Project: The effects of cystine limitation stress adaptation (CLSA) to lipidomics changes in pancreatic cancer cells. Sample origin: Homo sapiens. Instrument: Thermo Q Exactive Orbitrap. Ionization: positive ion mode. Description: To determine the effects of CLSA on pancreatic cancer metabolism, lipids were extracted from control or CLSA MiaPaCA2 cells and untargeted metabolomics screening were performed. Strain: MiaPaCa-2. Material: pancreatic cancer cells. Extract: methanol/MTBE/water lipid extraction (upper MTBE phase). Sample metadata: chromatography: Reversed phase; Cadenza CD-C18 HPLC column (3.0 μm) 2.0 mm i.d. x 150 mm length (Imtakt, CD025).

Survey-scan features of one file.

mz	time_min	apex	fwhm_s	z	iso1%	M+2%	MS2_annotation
858.806	29.34	1.2e7	10	1	62	19
906.886	29.34	1.1e7	10	-	-	-
1028.957	29.34	8.6e6	13	1	63	-
960.895	29.38	8.4e7	9	1	67	26
1044.989	29.38	3.8e7	9	1	78	28
1030.973	29.38	1.7e7	12	1	73	-
1002.940	29.38	1.4e7	12	1	67	-
800.728	29.38	8.9e6	9	1	58	-
1323.266	29.42	1.4e7	7	-	-	-
934.880	29.46	4.7e7	10	1	68	25
838.822	29.46	3.5e7	10	1	58	18	C53H108NO5+
922.916	29.46	2.8e7	10	1	63	20
1018.973	29.46	2.7e7	10	1	66	24
908.901	29.46	1.4e7	10	1	62	-
1000.925	29.46	1.2e7	10	1	74	-	C64H122NO6+
1004.955	29.46	1.1e7	12	1	69	26
880.869	29.46	7.4e6	10	1	56	20
974.910	29.50	2.6e7	10	1	67	-
918.885	29.55	1.5e7	10	1	56	-
1085.021	29.55	1.3e7	12	1	85	-
1040.956	29.55	7.9e6	12	1	70	-
944.900	29.55	7.6e6	12	1	67	-
1014.942	29.58	6.6e7	10	1	69	28	C65H124NO6+
1099.036	29.58	2.9e7	10	1	74	33
948.894	29.58	1.1e7	10	1	73	30	C60H118NO6+
892.869	29.62	1.5e7	10	1	61	-
976.963	29.62	9.7e6	10	1	65	-
908.864	29.62	8.1e6	12	1	77	20	C57H114NO6+
988.927	29.66	9.9e7	12	1	68	24	C63H122NO6+
1073.021	29.66	5.2e7	12	1	74	29
1059.005	29.66	2.4e7	17	1	79	-
750.712	29.66	1.5e7	11	1	64	17
1030.972	29.66	1.5e7	12	1	73	-
992.957	29.66	7.0e6	14	1	56	20
776.728	29.71	3.5e7	11	1	59	16
802.744	29.71	1.4e7	11	1	55	-
724.697	29.71	1.4e7	9	1	53	12
369.351	29.71	9.6e6	11	1	29	-	C27H45+
962.911	29.74	8.1e7	10	1	71	25
1047.005	29.74	5.3e7	10	1	70	26
1032.988	29.74	2.4e7	10	1	75	26
1004.955	29.74	1.3e7	10	1	72	29
1019.976	29.74	6.8e6	10	-	-	-
1002.940	29.78	1.5e7	10	1	76	-
946.917	29.83	2.3e7	10	1	67	22
1031.011	29.83	1.5e7	10	1	76	-
866.854	29.83	6.5e6	12	1	60	-
1016.997	29.83	6.3e6	8	1	78	-
1042.972	29.87	1.4e7	10	1	70	-
976.925	29.87	1.2e7	13	1	66	32	C62H122NO6+
1127.068	29.87	7.0e6	10	1	80	35
920.901	29.91	1.9e7	10	1	59	17
1004.994	29.91	1.4e7	10	1	65	-
936.895	29.91	1.2e7	13	1	65	21
1020.988	29.91	9.4e6	13	1	75	27
170.154	29.91	6.4e6	88	-	-	-
1016.958	29.95	4.9e7	9	1	71	29
1101.052	29.95	3.1e7	9	1	81	24
1087.036	29.95	1.4e7	17	1	60	27
778.744	30.02	3.8e7	13	1	61	18
862.838	30.02	9.3e6	11	1	56	19
990.942	30.06	4.6e7	11	1	67	27
1075.036	30.06	4.0e7	11	1	75	29
369.352	30.06	2.1e7	10	1	33	4
1061.019	30.06	1.6e7	11	1	77	30
1032.987	30.06	7.7e6	11	1	78	-
752.728	30.09	3.7e7	10	1	58	17
836.822	30.09	1.3e7	10	1	67	21
822.806	30.09	6.4e6	10	1	67	22
974.948	30.13	8.2e6	10	1	69	27	C63H124NO5+
1059.043	30.13	6.3e6	10	1	74	-
964.927	30.19	2.2e7	8	1	71	24	C61H122NO6+
1049.021	30.19	2.0e7	8	1	71	26
1035.003	30.19	6.7e6	11	1	74	30
948.932	30.23	1.4e7	9	1	66	20
1033.027	30.23	1.2e7	9	1	73	-
1044.988	30.23	7.8e6	12	1	79	-
766.744	30.27	1.5e7	9	1	54	16
1018.973	30.35	1.7e7	10	1	71	29
1103.068	30.35	1.1e7	10	1	73	34
806.775	30.43	1.1e7	12	1	61	-
780.759	30.48	5.6e7	14	1	57	19	C53H98NO2+
369.351	30.48	2.9e7	14	1	26	5
864.853	30.48	2.2e7	14	1	67	23
850.837	30.48	1.0e7	14	1	68	21
794.775	30.67	1.6e7	10	1	57	19	C54H100NO2+
808.791	30.87	3.0e7	10	1	59	22
892.884	30.87	9.1e6	10	1	72	23
170.154	30.95	6.3e6	40	-	-	-
782.775	31.08	9.2e6	9	1	59	20
153.139	31.08	7.9e6	187	-	-	-	C9H17N2+
170.154	31.18	6.5e6	9	-	-	-
